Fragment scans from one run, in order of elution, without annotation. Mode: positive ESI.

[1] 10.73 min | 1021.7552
# m/z, INTENSITY
1020.0340, 35
1019.6954, 33
439.3388, 21
351.2906, 32
333.2803, 27
309.2754, 67
308.2670, 228
307.2635, 999
305.2491, 21
283.1748, 33
264.2390, 26
263.2375, 91
245.2264, 57
239.1492, 41
195.1229, 43
177.1126, 44
133.0865, 118
89.0606, 34

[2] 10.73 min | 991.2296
# m/z, INTENSITY
989.7158, 250
989.2116, 376
988.7080, 323
351.2899, 24
309.2748, 61
308.2666, 233
307.2629, 999
289.2529, 31
264.2397, 26
263.2365, 97
245.2277, 56
239.1490, 22
177.1134, 43
133.0867, 96
109.1009, 21
89.0613, 29

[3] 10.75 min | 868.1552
# m/z, INTENSITY
614.3459, 88
613.3409, 288
569.3140, 151
437.4568, 71
437.2356, 56
436.4520, 160
419.4264, 55
309.2771, 69
308.2671, 226
307.2631, 999
264.2408, 56
263.2376, 251
245.2261, 144
239.1499, 80
195.1242, 99
177.1134, 87
165.0914, 383
133.0867, 229

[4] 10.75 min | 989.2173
# m/z, INTENSITY
989.2130, 326
987.6901, 26
789.4474, 31
746.4222, 30
745.4224, 85
365.2669, 28
351.2910, 29
309.2762, 60
308.2673, 213
307.2639, 999
289.2541, 29
264.2420, 29
263.2381, 121
245.2269, 80
239.1497, 29
177.1124, 63
133.0860, 99
89.0602, 27

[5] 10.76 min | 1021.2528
# m/z, INTENSITY
1019.6975, 27
963.6271, 21
351.2849, 23
333.2747, 24
327.2012, 29
309.2755, 88
308.2670, 225
307.2633, 999
289.2509, 32
283.1740, 34
264.2420, 26
263.2372, 119
245.2265, 63
239.1477, 41
195.1237, 47
177.1128, 44
133.0860, 112
89.0608, 43

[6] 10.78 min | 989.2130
# m/z, INTENSITY
989.2121, 329
789.4514, 35
746.4260, 30
745.4194, 91
526.3425, 23
351.2874, 26
309.2791, 60
308.2678, 221
307.2636, 999
281.2475, 24
264.2402, 26
263.2373, 105
245.2267, 80
239.1487, 24
177.1123, 64
165.0909, 26
133.0874, 79
89.0608, 25

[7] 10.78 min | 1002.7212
# m/z, INTENSITY
1002.7222, 286
833.4716, 36
790.4518, 28
789.4479, 75
363.2431, 28
351.2908, 33
309.2761, 67
308.2670, 230
307.2637, 999
289.2525, 25
263.2383, 131
245.2277, 88
239.1503, 36
195.1212, 38
177.1113, 36
133.0867, 101
95.0858, 23
89.0592, 31

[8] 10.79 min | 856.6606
# m/z, INTENSITY
431.4467, 62
430.4419, 193
429.3735, 49
428.4229, 58
309.2763, 75
308.2665, 228
307.2632, 999
283.1746, 38
263.2372, 147
245.2254, 62
239.1500, 45
195.1228, 73
177.1124, 87
165.0915, 273
133.0864, 196
123.1173, 33
109.1031, 40
89.0606, 67

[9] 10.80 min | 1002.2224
# m/z, INTENSITY
1002.2196, 380
789.4417, 58
351.2877, 26
333.2780, 22
309.2767, 60
308.2670, 248
307.2631, 999
289.2507, 21
264.2420, 33
263.2373, 114
245.2267, 59
239.1489, 20
195.1225, 29
177.1122, 40
135.1177, 21
133.0866, 91
109.1017, 30
89.0612, 29

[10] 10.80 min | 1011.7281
# m/z, INTENSITY
1011.7271, 224
1009.6816, 27
833.4753, 21
790.4481, 23
789.4410, 64
351.2890, 32
309.2768, 66
308.2672, 204
307.2635, 999
283.1751, 36
263.2366, 127
245.2267, 61
239.1483, 56
195.1235, 55
177.1126, 57
137.1331, 23
133.0862, 118
89.0611, 40

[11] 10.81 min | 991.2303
# m/z, INTENSITY
989.7137, 243
989.2120, 385
988.7098, 291
365.2667, 26
351.2903, 32
309.2772, 58
308.2658, 223
307.2629, 999
289.2506, 24
264.2414, 21
263.2366, 107
245.2259, 53
195.1210, 20
177.1131, 46
133.0855, 87
123.1187, 21
89.0604, 29

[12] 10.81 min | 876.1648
# m/z, INTENSITY
550.4337, 82
549.4307, 220
450.4678, 38
446.4675, 54
446.4346, 61
429.3716, 48
309.2759, 56
308.2667, 192
307.2633, 999
263.2377, 176
245.2255, 103
239.1484, 45
221.1401, 37
195.1227, 49
177.1115, 78
165.0909, 241
133.0860, 172
89.0610, 62

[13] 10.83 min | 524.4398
# m/z, INTENSITY
522.5966, 63
205.1223, 35
192.1419, 104
191.1394, 999
166.0952, 121
165.0914, 979
148.0966, 31
137.0971, 45
88.0769, 42

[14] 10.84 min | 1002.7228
# m/z, INTENSITY
1002.7244, 264
790.4503, 21
789.4476, 65
351.2890, 28
309.2747, 67
308.2671, 209
307.2637, 999
289.2515, 21
283.1753, 21
263.2373, 120
245.2256, 61
239.1481, 28
195.1239, 23
177.1127, 38
133.0867, 64
109.1006, 21

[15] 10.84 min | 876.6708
# m/z, INTENSITY
613.3419, 50
550.4324, 64
549.4302, 177
450.4665, 47
446.4736, 48
446.4363, 63
429.3755, 42
309.2759, 64
308.2673, 190
307.2632, 999
264.2402, 43
263.2372, 176
245.2272, 118
195.1234, 55
177.1130, 97
165.0911, 250
133.0866, 176
89.0613, 54

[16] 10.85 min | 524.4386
# m/z, INTENSITY
522.5973, 74
205.1218, 37
192.1429, 106
191.1390, 997
166.0948, 111
165.0911, 999
148.0974, 37
137.0958, 35
88.0765, 46

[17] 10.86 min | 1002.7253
# m/z, INTENSITY
1002.7221, 272
790.4514, 23
789.4432, 47
351.2870, 30
335.2964, 21
309.2749, 60
308.2659, 224
307.2635, 999
283.1749, 22
264.2398, 21
263.2370, 114
245.2264, 51
195.1247, 30
177.1138, 31
133.0871, 88
123.1166, 24
109.1011, 24
89.0609, 21

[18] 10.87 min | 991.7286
# m/z, INTENSITY
990.2135, 135
989.7141, 303
989.2125, 414
988.7097, 374
365.2650, 25
351.2894, 29
309.2751, 54
308.2664, 217
307.2633, 999
264.2404, 27
263.2368, 92
245.2267, 66
239.1501, 26
195.1216, 30
177.1107, 56
165.0905, 20
133.0862, 89
89.0611, 26

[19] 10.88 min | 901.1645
# m/z, INTENSITY
901.1609, 999
658.3643, 39
657.3660, 123
613.3412, 119
525.2891, 102
474.4316, 77
429.3732, 48
321.2422, 46
309.2783, 60
308.2675, 169
307.2632, 775
263.2365, 155
245.2265, 113
177.1118, 53
166.0936, 40
165.0909, 323
133.0855, 110
89.0618, 40

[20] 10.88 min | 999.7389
# m/z, INTENSITY
789.4403, 34
351.2909, 25
309.2748, 61
308.2664, 180
307.2630, 999
289.2525, 27
283.1769, 22
281.2470, 24
263.2368, 102
245.2271, 56
195.1235, 28
177.1129, 29
133.0864, 83
95.0859, 22
89.0618, 23

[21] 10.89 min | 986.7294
# m/z, INTENSITY
789.4436, 36
746.4237, 43
745.4202, 120
351.2870, 28
309.2755, 56
308.2673, 196
307.2634, 999
289.2520, 30
281.2440, 30
264.2409, 41
263.2381, 158
245.2263, 88
195.1245, 36
177.1136, 42
175.1494, 27
133.0876, 118
95.0863, 31
89.0607, 28

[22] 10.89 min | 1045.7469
# m/z, INTENSITY
1045.7480, 234
1007.6453, 21
351.2892, 37
327.1996, 26
309.2772, 109
308.2664, 266
307.2633, 999
289.2525, 27
283.1742, 60
263.2359, 94
245.2271, 52
239.1503, 70
195.1226, 62
191.1405, 29
177.1118, 46
133.0859, 121
123.1174, 21
89.0613, 40

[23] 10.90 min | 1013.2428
# m/z, INTENSITY
1011.7286, 235
1011.2250, 372
1010.7238, 303
1009.6949, 38
351.2881, 25
309.2762, 83
308.2670, 247
307.2632, 999
289.2498, 22
283.1752, 45
263.2366, 81
245.2267, 60
239.1478, 62
195.1225, 58
177.1124, 63
165.0908, 22
133.0876, 114
89.0611, 36

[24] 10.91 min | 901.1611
# m/z, INTENSITY
901.1595, 999
657.3682, 158
613.3414, 126
601.4804, 66
525.2881, 99
481.2599, 46
474.4317, 82
321.2392, 42
309.2787, 73
308.2673, 230
307.2636, 847
263.2369, 209
245.2260, 101
177.1110, 52
166.0937, 45
165.0911, 333
133.0868, 117
89.0615, 62

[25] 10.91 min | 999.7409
# m/z, INTENSITY
789.4406, 29
351.2903, 32
309.2776, 66
308.2663, 208
307.2636, 999
289.2522, 24
283.1763, 22
264.2424, 21
263.2363, 110
245.2278, 75
239.1504, 27
195.1232, 32
177.1135, 56
133.0866, 83
123.1174, 23
89.0607, 25

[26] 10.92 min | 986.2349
# m/z, INTENSITY
789.4500, 30
746.4222, 39
745.4202, 112
526.3394, 30
365.2672, 31
351.2887, 28
309.2752, 59
308.2671, 205
307.2635, 999
281.2467, 26
264.2415, 24
263.2373, 110
245.2277, 64
195.1226, 26
179.1803, 24
177.1124, 38
165.0906, 25
133.0866, 76

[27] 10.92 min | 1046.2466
# m/z, INTENSITY
1046.2479, 298
351.2873, 21
333.2810, 20
327.2020, 26
309.2740, 80
308.2668, 238
307.2625, 999
289.2525, 21
283.2644, 21
283.1760, 39
263.2362, 93
245.2285, 61
239.1487, 63
195.1241, 45
191.1400, 23
177.1130, 59
133.0861, 114
89.0616, 30

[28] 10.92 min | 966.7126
# m/z, INTENSITY
964.9763, 27
964.6462, 30
745.4137, 31
701.3919, 57
619.5090, 29
309.2767, 66
308.2667, 221
307.2628, 999
264.2399, 29
263.2372, 136
245.2263, 78
239.1493, 32
191.1394, 190
177.1123, 50
166.0933, 38
165.0909, 200
133.0869, 104
89.0615, 51

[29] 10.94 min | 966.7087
# m/z, INTENSITY
966.6960, 227
745.4200, 44
701.3901, 59
619.5047, 30
309.2761, 69
308.2665, 211
307.2632, 999
264.2410, 27
263.2363, 174
246.2293, 28
245.2272, 89
191.1389, 208
177.1117, 46
166.0912, 28
165.0912, 199
133.0872, 143
109.1022, 27
89.0612, 51

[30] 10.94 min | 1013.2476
# m/z, INTENSITY
1011.7249, 232
1011.2231, 345
1010.7249, 278
1009.6954, 31
351.2867, 27
310.2796, 24
309.2764, 88
308.2671, 229
307.2631, 999
283.1756, 25
263.2366, 97
245.2265, 73
239.1507, 51
195.1216, 68
177.1110, 45
133.0875, 117
109.1019, 26
89.0608, 38

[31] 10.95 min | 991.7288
# m/z, INTENSITY
990.2198, 140
989.7131, 323
989.2110, 490
988.7095, 399
365.2690, 32
351.2887, 25
309.2722, 47
308.2669, 222
307.2633, 999
289.2514, 25
263.2359, 77
245.2267, 70
239.1494, 28
195.1232, 20
177.1116, 35
165.0927, 21
133.0861, 87
89.0610, 43

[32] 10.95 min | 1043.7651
# m/z, INTENSITY
963.6219, 21
351.2907, 29
327.2025, 35
325.2727, 22
309.2765, 75
308.2669, 241
307.2630, 999
289.2527, 26
283.1759, 57
264.2411, 24
263.2381, 75
245.2285, 40
239.1501, 70
195.1225, 53
177.1122, 65
133.0863, 120
95.0868, 21
89.0613, 33

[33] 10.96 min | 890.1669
# m/z, INTENSITY
658.3710, 95
657.3665, 297
614.3469, 65
613.3394, 281
525.2862, 76
309.2753, 55
308.2664, 220
307.2633, 999
263.2368, 307
245.2276, 156
177.1133, 74
165.0912, 166
161.1326, 49
149.1334, 41
133.0866, 132
123.1175, 43
95.0869, 49
89.0611, 57

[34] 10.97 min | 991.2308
# m/z, INTENSITY
989.7123, 314
989.2127, 492
988.7102, 416
987.6924, 22
745.4198, 22
645.5104, 21
365.2675, 35
351.2892, 25
309.2774, 67
308.2666, 231
307.2632, 999
289.2533, 26
263.2369, 97
245.2254, 57
239.1482, 23
177.1125, 50
133.0863, 86
89.0616, 26

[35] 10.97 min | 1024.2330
# m/z, INTENSITY
1024.2332, 345
1020.7124, 22
1020.0316, 21
351.2876, 37
310.2853, 22
309.2732, 73
308.2666, 205
307.2635, 999
283.2646, 21
283.1754, 31
263.2366, 77
245.2266, 58
239.1497, 59
195.1235, 48
177.1136, 33
133.0867, 100
109.1030, 25
89.0602, 35

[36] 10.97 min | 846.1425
# m/z, INTENSITY
569.3123, 101
525.2890, 47
417.4282, 170
416.4257, 629
399.4014, 49
309.2758, 92
308.2672, 228
307.2636, 999
263.2368, 131
245.2273, 90
239.1486, 65
195.1222, 51
177.1151, 62
166.0941, 60
165.0916, 499
163.1489, 48
133.0860, 196
89.0612, 79

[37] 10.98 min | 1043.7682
# m/z, INTENSITY
351.2922, 30
333.2751, 26
327.2025, 31
310.2821, 23
309.2758, 69
308.2674, 224
307.2629, 999
283.1760, 58
263.2371, 103
245.2249, 58
239.1480, 69
195.1245, 51
191.1403, 26
177.1125, 81
151.1478, 23
133.0860, 122
95.0851, 23
89.0604, 43

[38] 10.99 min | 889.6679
# m/z, INTENSITY
658.3701, 90
657.3665, 296
614.3441, 85
613.3398, 218
525.2879, 100
460.4491, 41
309.2771, 43
308.2666, 194
307.2632, 999
264.2410, 65
263.2363, 316
245.2263, 197
177.1106, 63
165.0914, 175
137.1317, 42
133.0864, 167
109.1019, 40
89.0609, 72

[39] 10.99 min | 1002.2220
# m/z, INTENSITY
1002.2198, 490
833.4675, 20
789.4476, 42
351.2882, 30
309.2749, 64
308.2665, 228
307.2635, 999
289.2502, 27
264.2413, 21
263.2372, 137
245.2264, 54
239.1497, 27
195.1231, 27
177.1124, 45
165.0919, 21
133.0871, 56
109.1018, 23
89.0610, 23

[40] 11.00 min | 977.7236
# m/z, INTENSITY
974.8148, 38
789.4432, 41
746.4227, 27
745.4178, 62
547.4568, 42
546.4508, 117
351.2891, 30
309.2767, 50
308.2666, 198
307.2630, 999
305.2433, 25
264.2413, 29
263.2369, 127
245.2263, 68
177.1133, 38
165.0906, 80
133.0862, 81
109.1021, 30

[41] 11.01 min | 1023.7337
# m/z, INTENSITY
1023.7311, 328
1020.7122, 27
1020.3641, 38
1020.0404, 34
309.2778, 92
308.2662, 247
307.2636, 999
289.2535, 30
283.1745, 30
263.2365, 90
245.2257, 55
239.1492, 48
195.1241, 66
177.1111, 40
165.0905, 27
151.0985, 28
133.0861, 120
89.0606, 45

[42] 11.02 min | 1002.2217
# m/z, INTENSITY
1002.2200, 427
789.4438, 40
351.2903, 34
309.2739, 81
308.2664, 248
307.2637, 999
264.2424, 25
263.2356, 106
245.2274, 68
239.1491, 40
195.1229, 45
177.1130, 39
165.0902, 23
149.1319, 20
133.0862, 75
95.0868, 20
89.0605, 44

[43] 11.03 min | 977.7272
# m/z, INTENSITY
975.8265, 31
974.8168, 29
746.4197, 27
745.4175, 77
547.4562, 54
546.4522, 119
351.2873, 30
309.2749, 45
308.2664, 184
307.2633, 999
281.2466, 27
263.2386, 136
245.2278, 104
177.1134, 50
165.0912, 86
133.0861, 90
109.1024, 31
89.0601, 37

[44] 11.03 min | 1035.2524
# m/z, INTENSITY
1033.7469, 62
1033.2424, 64
1032.7340, 59
351.2896, 34
327.2015, 25
309.2762, 88
308.2669, 236
307.2634, 999
289.2533, 29
283.1769, 50
263.2377, 82
245.2271, 49
239.1490, 55
195.1230, 64
177.1125, 67
165.1653, 22
133.0869, 138
89.0609, 43

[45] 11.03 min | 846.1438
# m/z, INTENSITY
831.5350, 54
569.3146, 186
525.2877, 49
417.4282, 156
416.4261, 599
327.2008, 57
309.2799, 123
308.2675, 231
307.2632, 999
263.2375, 174
245.2270, 152
239.1472, 85
195.1222, 55
177.1134, 79
166.0945, 50
165.0916, 503
133.0858, 141
89.0607, 64

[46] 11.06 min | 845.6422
# m/z, INTENSITY
831.5393, 60
569.3152, 164
525.2866, 55
417.4306, 137
416.4260, 426
399.3980, 44
309.2758, 89
308.2668, 204
307.2639, 999
283.1736, 50
263.2376, 168
245.2253, 111
239.1478, 66
195.1216, 84
177.1130, 80
165.0914, 473
133.0857, 156
89.0612, 59

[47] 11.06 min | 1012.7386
# m/z, INTENSITY
1012.7300, 42
1011.2231, 349
1010.7200, 266
1010.2139, 28
1009.6929, 32
351.2868, 43
309.2777, 70
308.2665, 190
307.2634, 999
283.2616, 30
283.1769, 52
263.2380, 117
245.2257, 70
239.1496, 42
195.1236, 76
177.1140, 59
133.0869, 108
89.0611, 39

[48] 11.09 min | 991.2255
# m/z, INTENSITY
991.2168, 29
989.7161, 363
989.2119, 551
988.7109, 459
988.1980, 25
365.2695, 33
309.2734, 67
308.2670, 238
307.2635, 999
289.2531, 26
263.2371, 114
245.2260, 56
195.1235, 25
177.1124, 41
165.0905, 31
133.0866, 86
109.1026, 22
89.0607, 38

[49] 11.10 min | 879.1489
# m/z, INTENSITY
879.1479, 969
877.5995, 59
877.2607, 101
876.9303, 77
613.3424, 99
450.4657, 104
437.2349, 56
309.2720, 59
308.2650, 203
307.2627, 999
263.2372, 245
245.2274, 146
195.1223, 75
177.1118, 87
165.0920, 195
133.0864, 223
109.1028, 57
89.0611, 94

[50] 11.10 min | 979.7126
# m/z, INTENSITY
979.7043, 331
789.4445, 32
746.4184, 30
745.4226, 64
547.4568, 31
351.2889, 38
333.2817, 23
310.2800, 22
309.2762, 70
308.2658, 254
307.2632, 999
264.2398, 34
263.2357, 143
245.2263, 87
177.1124, 28
165.0915, 46
151.1121, 22
133.0864, 96

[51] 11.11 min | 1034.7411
# m/z, INTENSITY
1033.2371, 76
1032.7325, 77
327.1989, 38
310.2788, 24
309.2787, 64
308.2679, 215
307.2637, 999
305.2512, 25
289.2520, 23
283.1770, 52
263.2357, 89
245.2250, 62
239.1496, 85
195.1236, 67
177.1138, 49
133.0863, 147
109.1018, 26
89.0610, 47

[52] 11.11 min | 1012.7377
# m/z, INTENSITY
1012.7287, 31
1011.2275, 236
1010.7177, 219
1009.6971, 32
351.2882, 27
309.2788, 76
308.2667, 222
307.2635, 999
305.2500, 27
283.1745, 65
263.2349, 74
245.2261, 67
239.1484, 37
195.1237, 77
177.1126, 46
165.0903, 41
133.0866, 112
89.0602, 37

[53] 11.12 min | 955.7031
# m/z, INTENSITY
701.3966, 102
620.5044, 46
619.5024, 50
429.3701, 57
351.2934, 42
333.2777, 40
309.2747, 58
308.2667, 213
307.2628, 999
263.2365, 128
245.2241, 74
192.1432, 71
191.1393, 679
177.1124, 53
166.0955, 87
165.0910, 756
133.0859, 129
89.0607, 53

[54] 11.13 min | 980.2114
# m/z, INTENSITY
980.2081, 414
789.4444, 24
745.4186, 94
351.2887, 27
309.2752, 69
308.2662, 227
307.2638, 999
281.2471, 25
264.2406, 37
263.2377, 114
245.2256, 80
177.1121, 34
165.0907, 36
133.0863, 72
123.1165, 23
109.1038, 31
95.0865, 24
89.0612, 46

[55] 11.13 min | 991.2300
# m/z, INTENSITY
989.7158, 412
989.2114, 589
988.7093, 407
365.2680, 36
351.2910, 25
309.2753, 60
308.2669, 200
307.2632, 999
289.2538, 34
283.1742, 29
264.2395, 30
263.2363, 61
245.2260, 57
239.1502, 27
195.1240, 37
177.1131, 43
133.0870, 64
89.0608, 35

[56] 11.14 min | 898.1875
# m/z, INTENSITY
657.3694, 128
613.3406, 72
569.3217, 44
525.2882, 150
481.2637, 61
474.4280, 43
453.3206, 57
309.2784, 68
308.2666, 215
307.2638, 999
264.2391, 44
263.2367, 212
245.2255, 106
195.1235, 60
177.1117, 46
165.0918, 165
161.1326, 45
133.0870, 110

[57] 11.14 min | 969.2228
# m/z, INTENSITY
967.6998, 421
967.1990, 581
966.6959, 499
966.1855, 71
965.6685, 56
546.4509, 43
365.2667, 45
309.2773, 68
308.2664, 213
307.2633, 999
263.2363, 134
245.2260, 95
191.1397, 294
177.1142, 53
166.0956, 37
165.0917, 310
133.0865, 75
109.1010, 37

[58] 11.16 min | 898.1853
# m/z, INTENSITY
657.3687, 100
613.3448, 82
526.2872, 49
525.2874, 146
481.2644, 62
474.4308, 68
453.3195, 61
321.2409, 53
309.2784, 58
308.2684, 194
307.2626, 999
264.2401, 79
263.2372, 264
245.2255, 171
177.1131, 72
165.0911, 154
133.0863, 135
89.0593, 81

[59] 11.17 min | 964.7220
# m/z, INTENSITY
745.4204, 58
702.3975, 37
701.3944, 102
365.2641, 48
309.2764, 46
308.2675, 235
307.2635, 999
281.2463, 26
264.2401, 33
263.2378, 154
245.2257, 87
191.1392, 174
177.1111, 44
166.0940, 45
165.0923, 203
133.0863, 123
123.1180, 26
89.0603, 29

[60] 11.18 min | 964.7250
# m/z, INTENSITY
745.4179, 55
702.3975, 44
701.3947, 117
504.3256, 39
365.2648, 48
309.2769, 68
308.2668, 203
307.2633, 999
264.2426, 43
263.2363, 139
245.2264, 144
191.1386, 244
177.1105, 73
166.0933, 46
165.0912, 303
133.0863, 85
109.1016, 32
89.0618, 40

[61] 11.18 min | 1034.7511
# m/z, INTENSITY
1033.2410, 85
1032.7347, 77
351.2928, 27
309.2771, 62
308.2657, 205
307.2634, 999
307.2183, 38
305.2471, 24
289.2523, 36
283.1764, 58
264.2395, 26
263.2377, 111
245.2258, 49
239.1478, 72
195.1227, 62
177.1134, 56
133.0864, 164
89.0608, 34

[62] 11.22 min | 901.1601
# m/z, INTENSITY
901.1599, 999
899.6523, 59
787.5164, 44
657.3666, 88
613.3459, 52
601.4847, 44
525.2878, 141
481.2577, 43
474.4306, 94
309.2740, 51
308.2656, 199
307.2624, 947
264.2433, 48
263.2379, 244
245.2291, 111
177.1130, 62
165.0911, 257
133.0875, 187

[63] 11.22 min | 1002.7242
# m/z, INTENSITY
1002.7224, 391
1001.2043, 27
963.6281, 29
309.2763, 82
308.2669, 244
307.2635, 999
289.2525, 29
283.2644, 25
283.1744, 35
264.2398, 25
263.2366, 87
245.2248, 52
239.1510, 26
195.1218, 35
177.1115, 47
165.0896, 26
137.1334, 35
133.0876, 73

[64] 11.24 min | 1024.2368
# m/z, INTENSITY
1024.2361, 441
1022.7255, 22
1020.6982, 26
310.2833, 24
309.2775, 76
308.2671, 215
307.2639, 999
283.2578, 29
283.1739, 43
263.2357, 104
245.2275, 33
239.1479, 54
195.1245, 35
177.1136, 71
155.1446, 22
147.1160, 21
133.0869, 125
89.0572, 24

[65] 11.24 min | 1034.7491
# m/z, INTENSITY
1033.2391, 70
1032.7302, 64
395.3170, 31
351.2905, 26
327.2013, 39
309.2777, 78
308.2673, 249
307.2629, 999
283.1722, 48
263.2362, 61
245.2259, 74
239.1488, 83
195.1244, 71
177.1141, 58
133.0867, 132
123.1180, 29
109.1014, 36
89.0611, 43

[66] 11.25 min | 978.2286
# m/z, INTENSITY
745.4225, 42
547.4556, 35
546.4520, 63
341.2328, 22
309.2752, 64
308.2672, 190
307.2635, 999
289.2578, 23
281.2495, 22
264.2370, 36
263.2382, 107
245.2273, 47
195.1205, 27
177.1108, 41
165.0918, 52
151.1476, 22
133.0879, 59
89.0602, 28

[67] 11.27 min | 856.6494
# m/z, INTENSITY
591.3629, 47
569.3111, 49
547.3331, 54
431.4415, 57
430.4429, 144
309.2762, 89
308.2666, 268
307.2632, 999
264.2417, 52
263.2373, 175
245.2261, 136
239.1469, 42
195.1248, 42
177.1116, 116
165.0921, 202
133.0852, 251
109.1011, 47
89.0603, 79

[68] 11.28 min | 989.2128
# m/z, INTENSITY
989.2103, 365
789.4423, 32
746.4144, 34
745.4192, 113
351.2885, 28
309.2740, 83
308.2670, 220
307.2631, 999
289.2536, 32
263.2401, 91
245.2276, 64
195.1231, 40
191.1391, 25
177.1131, 44
165.0916, 30
133.0875, 53
89.0610, 28
81.0710, 25

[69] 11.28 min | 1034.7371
# m/z, INTENSITY
1034.7268, 62
1032.7347, 57
351.2907, 30
333.2780, 28
327.2024, 27
310.2829, 28
309.2753, 77
308.2664, 232
307.2635, 999
289.2521, 27
283.1748, 56
263.2369, 108
245.2265, 38
239.1484, 68
195.1234, 59
177.1140, 57
133.0865, 156
89.0615, 50

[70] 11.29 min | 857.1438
# m/z, INTENSITY
857.1331, 992
855.6187, 121
854.2563, 43
431.4451, 70
431.3445, 43
430.4413, 178
309.2749, 78
308.2670, 244
307.2633, 999
263.2354, 179
246.2301, 45
245.2259, 107
239.1481, 82
195.1243, 105
177.1120, 120
165.0904, 124
133.0874, 218
89.0612, 51

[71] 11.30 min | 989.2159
# m/z, INTENSITY
989.2133, 390
789.4587, 42
746.4287, 30
745.4227, 80
309.2753, 47
308.2671, 245
307.2640, 999
289.2482, 27
263.2376, 130
245.2274, 53
239.1474, 34
195.1224, 38
177.1102, 45
165.0912, 41
133.0863, 87
95.0867, 36
89.0611, 36
81.0711, 27

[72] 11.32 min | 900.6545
# m/z, INTENSITY
900.6595, 867
831.5420, 56
569.3128, 86
525.2888, 133
474.4298, 78
453.3161, 72
409.2990, 51
309.2751, 109
308.2679, 271
307.2637, 999
263.2382, 156
245.2289, 105
191.1406, 60
177.1119, 80
165.0914, 521
133.0877, 161
95.0869, 55
89.0588, 52

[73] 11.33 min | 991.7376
# m/z, INTENSITY
990.2096, 121
989.7136, 298
989.2162, 426
988.7109, 337
365.2648, 25
327.2012, 22
309.2776, 61
308.2676, 195
307.2634, 999
289.2516, 24
263.2375, 72
245.2278, 59
239.1484, 27
177.1135, 31
165.0926, 31
133.0870, 75
95.0853, 24
89.0608, 24

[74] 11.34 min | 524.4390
# m/z, INTENSITY
522.5991, 64
205.1230, 46
192.1416, 85
191.1395, 901
166.0947, 106
165.0912, 999
149.0961, 20
148.0963, 35
88.0773, 57

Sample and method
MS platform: maXis
Run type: blank
Method: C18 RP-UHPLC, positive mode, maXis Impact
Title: GFOP - Food - Plate8 normalLQ
